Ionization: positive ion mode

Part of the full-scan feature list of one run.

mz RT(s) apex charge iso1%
227.028 351 1.9e1 - -
1486.328 351 1.4e1 - -
110.020 352 2.3e1 - -
156.974 353 1.3e1 - -
111.985 353 2.5e1 - -
182.987 353 1.1e1 - -
139.040 354 3.1e1 - -
1048.502 354 1.1e1 - -
130.015 354 1.1e1 - -
102.013 355 1.2e1 - -
121.033 355 1.2e1 - -
775.222 355 1.1e1 - -
112.958 355 1.0e1 - -
527.164 356 1.0e1 - -
689.202 356 1.3e1 - -
1048.143 357 1.5e1 - -
241.889 357 1.1e1 - -
1478.119 357 9.1e0 - -
367.108 358 1.8e1 - -
102.016 358 1.3e1 - -
139.031 358 9.1e0 - -
112.962 358 1.8e1 - -
141.966 359 3.4e1 - -
115.968 359 1.7e1 - -
687.188 359 1.2e1 - -
130.012 361 1.5e1 - -
110.022 362 2.3e1 - -
169.980 362 2.0e1 - -
159.972 362 1.3e1 - -
102.021 362 1.2e1 - -
111.522 362 1.0e1 - -
100.511 363 1.4e1 - -
172.002 364 1.2e1 - -
145.939 364 9.1e0 - -
775.209 364 2.0e1 - -
139.992 364 1.1e1 - -
761.210 366 9.1e0 - -
353.095 366 1.8e1 - -
671.191 366 1.3e1 - -
145.931 366 1.2e1 - -
